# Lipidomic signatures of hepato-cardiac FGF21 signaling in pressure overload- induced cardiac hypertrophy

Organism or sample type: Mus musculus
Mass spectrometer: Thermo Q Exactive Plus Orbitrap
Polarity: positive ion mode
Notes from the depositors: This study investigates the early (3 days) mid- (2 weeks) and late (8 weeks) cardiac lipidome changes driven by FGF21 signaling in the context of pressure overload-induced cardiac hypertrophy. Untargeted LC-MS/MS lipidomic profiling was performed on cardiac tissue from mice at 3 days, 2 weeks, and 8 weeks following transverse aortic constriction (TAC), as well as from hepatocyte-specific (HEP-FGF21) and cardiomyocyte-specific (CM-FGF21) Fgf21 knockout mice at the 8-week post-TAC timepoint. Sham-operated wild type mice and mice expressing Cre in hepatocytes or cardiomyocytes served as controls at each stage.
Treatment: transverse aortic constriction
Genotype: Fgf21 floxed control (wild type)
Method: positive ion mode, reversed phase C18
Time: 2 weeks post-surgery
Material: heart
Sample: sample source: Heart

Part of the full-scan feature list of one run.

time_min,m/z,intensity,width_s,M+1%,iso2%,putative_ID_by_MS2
5.30,902.5732,2.3e6,7,49,16,
5.32,575.5020,2.8e6,7,50,9,C37H68O5 [M+H-H2O]+
5.34,762.5062,2.6e7,6,43,10,
5.34,812.5225,5.5e6,5,55,14,
5.39,730.5382,2.0e7,8,40,10,
5.41,852.5472,5.5e6,19,51,11,
5.43,888.6210,2.2e6,12,60,17,
5.47,689.5595,9.1e6,7,40,9,
5.47,601.5185,2.9e6,7,39,9,C39H70O5 [M+H-H2O]+
5.47,517.9017,2.4e6,7,63,-,
5.54,792.5494,5.3e7,7,38,11,C45H79NO8P+
5.64,647.5028,2.3e6,6,41,-,
5.66,788.5203,3.5e8,6,46,11,
5.66,764.5587,4.3e6,8,44,9,
5.66,856.5648,2.5e6,8,52,17,
5.68,806.5654,3.5e8,7,51,14,PC 38:6; C46H80NO8P [M+H]+
5.68,780.5533,8.6e7,8,47,-,
5.68,756.5536,6.7e7,20,45,12,PC 34:3; C42H78NO8P [M+H]+
5.68,856.5831,2.0e7,7,52,15,PC 42:9; C50H82NO8P [M+H]+
5.68,184.0729,2.5e6,10,-,-,C5H15NO4P+
5.70,790.5735,4.3e6,14,51,-,
5.72,738.5065,3.9e6,7,42,10,
5.78,832.5817,4.9e7,8,51,14,
5.78,719.5698,5.3e6,8,42,9,
5.78,762.5067,2.4e6,9,47,-,
5.79,575.5029,1.1e7,8,40,8,C37H68O5 [M+H-H2O]+
5.79,764.5435,6.6e6,8,44,11,
5.79,747.5171,2.3e6,9,46,11,
5.81,720.4963,2.2e6,8,44,11,
5.83,818.5675,2.0e7,14,50,13,C47H81NO8P+
5.90,814.5726,1.5e7,9,52,13,
5.90,750.5069,3.0e6,8,45,14,PE 37:6; C42H72NO8P [M+H]+
5.93,782.5643,4.2e8,9,46,11,
5.94,768.5544,8.6e6,8,45,10,
5.96,804.5493,5.9e6,13,48,-,
6.06,764.5230,2.5e7,9,48,11,
6.06,814.5373,5.6e6,8,51,15,
6.07,738.5070,3.7e6,10,45,11,
6.17,790.5378,2.6e7,7,51,12,
6.17,776.5230,1.4e7,7,45,11,
6.17,816.5876,9.4e6,10,54,14,PC O-40:8; C48H82NO7P [M+H]+
6.17,369.3506,3.9e6,6,29,-,C27H45+
6.20,744.5539,5.1e7,7,45,11,C41H79NO8P+
6.20,794.5691,1.5e7,7,49,11,
6.20,776.5582,8.7e6,7,51,9,
6.20,822.5970,8.5e6,7,52,14,C47H85NO8P+
6.20,766.5743,2.2e6,7,52,-,C44H81NO7P+
6.24,828.5472,6.7e6,8,54,-,
6.24,858.5996,4.3e6,8,51,-,
6.27,864.6211,3.3e6,9,-,-,
6.30,703.5751,1.5e8,13,42,9,
6.30,651.5340,3.3e6,10,36,9,
6.30,928.5911,2.2e6,11,59,-,PI 40:6; C49H83O13P [M+NH4]+
6.32,806.5645,4.2e9,12,48,11,PC 38:6; C46H80NO8P [M+H]+
6.32,184.0727,1.4e7,11,5,-,C5H15NO4P+
6.32,790.5755,3.1e6,15,47,-,PC O-38:7; C46H80NO7P [M+H]+
6.35,201.7657,5.3e6,7,-,-,
6.36,740.5219,1.9e7,7,45,11,C41H75NO8P+
6.36,450.4290,2.2e6,9,30,-,
6.38,772.5274,7.1e7,8,46,11,
6.44,706.5381,3.4e7,9,41,9,
6.48,778.5742,2.9e6,11,59,18,
6.51,746.5120,2.2e6,8,46,13,
6.54,832.5798,5.1e8,11,51,15,PC 40:7; C48H82NO8P [M+H]+
6.54,770.5692,1.1e7,18,47,11,C43H81NO8P+
6.59,836.5413,9.9e7,12,50,15,PS 40:6; C46H78NO10P [M+H]+
6.59,729.5913,2.8e7,10,44,10,
6.67,792.5542,4.5e6,9,54,-,C45H79NO8P+
6.70,766.5740,1.2e7,10,48,-,PC O-36:5; C44H80NO7P [M+H]+
6.70,734.5126,4.2e6,9,44,13,
6.74,627.5348,9.0e7,8,44,10,
6.74,732.5544,8.6e7,12,42,10,
6.74,904.5892,4.6e7,8,52,16,
6.74,887.5631,2.0e7,10,50,17,
6.74,904.5676,8.3e6,8,57,16,
6.74,887.5424,2.9e6,8,48,16,
6.77,858.5989,1.8e7,10,56,17,PC 42:8; C50H84NO8P [M+H]+
6.77,858.5798,2.5e6,10,45,12,
6.81,782.5653,2.0e9,11,49,13,
6.81,764.5223,1.1e9,9,47,12,PE 38:6; C43H74NO8P [M+H]+
6.81,184.0729,9.7e6,10,-,-,C5H15NO4P+
6.84,623.5027,7.2e6,9,41,11,
6.89,748.5277,6.9e6,8,-,-,
6.92,722.5116,9.1e6,9,39,12,C41H73NO7P+
6.97,808.5821,7.8e8,12,51,14,
6.97,742.5744,4.8e6,11,47,11,PC O-34:3; C42H80NO7P [M+H]+
7.00,790.5368,6.9e8,10,43,12,
7.00,705.5907,4.6e7,7,42,8,
7.00,820.5817,3.4e7,10,51,13,C47H83NO8P+
7.00,603.5339,1.3e7,8,43,8,C39H71O4+
7.00,880.5897,6.5e6,8,44,13,C45H87NO13P+
7.00,649.5184,4.5e6,9,46,11,
7.00,863.5639,2.8e6,8,55,-,C45H83O13P [M+H]+
7.03,577.5184,3.4e7,13,40,8,C37H69O4+
7.03,766.5581,1.7e7,13,53,11,
7.03,749.5326,5.9e6,17,50,12,C40H77O10P [M+H]+
7.09,790.5710,6.3e8,10,54,15,
7.12,758.5641,2.2e9,12,42,9,PC 34:2; C42H80NO8P [M+H]+
7.12,834.5994,1.8e7,14,51,14,PC 40:6; C48H84NO8P [M+H]+
7.12,184.0730,1.3e7,12,6,-,C5H15NO4P+
7.12,812.5411,5.5e6,15,49,-,
7.19,838.5576,2.8e6,16,51,20,
7.19,780.5512,2.6e6,13,45,-,C42H80NNaO8P+
7.22,429.3719,2.2e6,8,-,-,C29H49O2+
7.23,783.5564,2.2e6,9,-,-,
7.25,724.5277,5.2e6,8,40,14,
7.27,717.5906,1.3e7,9,49,10,SM 35:1;O2; C40H81N2O6P [M+H]+
7.27,816.5526,4.3e6,8,62,25,
7.27,867.5842,3.4e6,11,51,12,
7.27,651.5344,2.9e6,14,50,11,
7.30,820.5834,2.1e8,10,53,14,C47H83NO8P+
7.32,816.5890,6.1e7,11,57,16,PC O-40:8; C48H82NO7P [M+H]+
7.34,784.5790,7.7e8,10,44,11,
7.34,740.5231,1.2e8,10,44,10,
7.37,788.5425,2.8e6,11,55,-,
7.39,603.5341,4.0e6,23,-,-,C39H72O5 [M+H-H2O]+
7.43,846.5991,5.1e6,13,56,15,
7.43,786.5753,5.0e6,4,16,2,
7.45,720.5544,2.4e7,11,40,10,
7.50,792.5859,2.7e8,13,50,14,PC O-38:6; C46H82NO7P [M+H]+
7.50,790.5572,3.5e6,7,36,-,
7.52,906.6057,2.6e6,9,57,17,PI 38:3; C47H85O13P [M+NH4]+
7.53,766.5377,1.5e8,10,47,12,C43H77NO8P+
7.53,778.5386,6.6e6,10,49,12,
7.53,629.5501,5.4e6,9,40,9,
7.56,797.5868,2.7e6,13,33,5,
7.59,835.6024,1.1e7,10,-,-,
7.62,743.6072,6.4e6,10,48,12,SM 37:2;O2; C42H83N2O6P [M+H]+
7.66,808.5830,1.4e8,14,55,24,
7.66,716.5235,6.8e7,11,44,9,PE 34:2; C39H74NO8P [M+H]+
7.66,818.6038,5.7e7,11,54,13,PC O-40:7; C48H84NO7P [M+H]+
7.66,792.5543,1.0e7,6,45,13,C45H79NO8P+
7.66,790.5388,4.1e6,13,-,-,C45H77NO8P+
7.69,1464.0399,7.5e6,7,90,38,
7.69,692.5587,2.7e6,16,47,10,PC O-30:0; C38H78NO7P [M+H]+
7.71,766.5729,1.3e8,12,47,12,C44H81NO7P+
7.73,748.5237,7.2e8,11,41,7,
7.73,1496.0450,2.1e7,7,85,34,
7.73,607.5079,2.7e6,11,43,10,
7.73,835.6305,2.4e6,9,54,16,
7.78,746.5712,1.8e7,23,38,-,
7.83,778.5376,5.8e7,8,45,11,PE 39:6; C44H76NO8P [M+H]+
7.88,742.5389,6.0e7,10,47,10,
7.91,796.5828,8.3e7,12,50,13,C45H83NO8P+
7.91,811.6021,1.3e7,15,27,5,
7.91,804.5879,9.1e6,12,50,12,
7.94,774.5406,3.1e8,10,44,9,C45H77NO7P+
7.94,804.5531,3.4e6,12,44,-,C46H78NO8P [M+H]+
7.97,718.5748,2.6e6,26,40,11,PC O-32:1; C40H80NO7P [M+H]+
8.01,822.5995,1.3e7,11,52,14,C47H85NO8P+
8.10,750.5437,1.9e7,9,46,11,
8.13,742.5753,4.7e7,13,46,11,PC O-34:3; C42H80NO7P [M+H]+
8.13,768.5903,2.3e7,17,47,11,PC O-36:4; C44H82NO7P [M+H]+
8.21,766.5391,1.9e7,18,46,-,C43H77NO8P+
8.24,804.5898,1.2e7,10,51,11,C47H83NO7P+
8.26,772.5840,5.5e7,11,44,11,C43H83NO8P+
8.26,794.6048,4.2e7,10,49,11,PC O-38:5; C46H84NO7P [M+H]+
8.27,856.5781,3.0e6,27,51,14,C48H84NO8P [M+Na]+
8.29,776.5598,6.5e6,8,47,11,
8.29,798.6015,5.2e6,8,47,15,C45H85NO8P+
8.31,810.6012,2.8e7,8,45,12,PC 38:4; C46H84NO8P [M+H]+
8.31,820.6222,3.5e6,8,56,16,
8.34,724.5278,5.1e7,13,43,9,C41H75NO7P+
8.37,208.7735,5.0e6,11,-,-,
8.39,834.5956,3.8e9,14,50,11,PC 40:6; C48H84NO8P [M+H]+
8.39,837.5880,5.5e6,13,22,-,
8.42,731.6065,8.3e7,11,41,9,SM 36:1;O2; C41H83N2O6P [M+H]+
8.42,184.0727,1.3e7,14,-,-,
8.44,744.5895,2.4e7,15,48,11,
8.50,750.5421,7.1e7,12,46,11,C43H77NO7P+
8.50,860.6126,2.9e7,11,54,15,
8.50,754.5370,1.1e7,9,50,-,
8.50,768.5531,3.2e6,11,51,-,
8.57,734.5653,7.3e8,12,39,10,
8.57,1468.1281,1.7e7,10,94,47,
8.57,762.5420,6.8e6,12,50,14,
8.57,792.5896,5.5e6,15,53,-,
8.57,1484.1017,3.4e6,10,88,44,
8.60,780.5525,2.8e6,11,54,-,C44H79NO8P+
8.60,806.6054,2.3e6,13,55,22,C47H84NO7P [M+H]+
8.63,770.6035,8.6e6,15,44,13,
8.64,682.5403,2.8e6,12,49,13,C43H72NO5+
8.69,1494.1436,7.0e6,11,83,35,
8.72,776.5556,1.3e7,11,46,12,C45H79NO7P+
8.78,700.5277,2.7e7,11,41,9,C39H75NO7P+
8.78,758.6113,2.2e6,12,29,-,
8.81,757.6245,3.7e7,11,32,7,SM 38:2;O2; C43H85N2O6P [M+H]+
8.81,1460.1019,4.0e6,8,81,40,
8.81,822.5996,2.3e6,12,54,16,C47H85NO8P+
8.83,760.5810,1.3e9,17,45,11,
8.83,782.5645,4.3e6,19,51,-,C42H82NNaO8P+
8.85,730.5384,3.9e6,11,51,10,C40H77NO8P+
8.85,798.5988,2.7e6,11,50,14,C45H85NO8P+
8.89,752.5600,5.8e6,12,43,11,C43H79NO7P+
8.92,762.5425,1.7e7,11,57,15,
9.00,184.0730,8.0e6,19,-,-,C5H15NO4P+
9.00,726.5429,7.7e6,15,51,14,C41H77NO7P+
9.08,810.5971,1.6e9,15,52,15,PC 38:4; C46H84NO8P [M+H]+
9.11,652.5376,4.7e6,13,-,-,
9.14,879.6571,2.8e6,16,54,19,
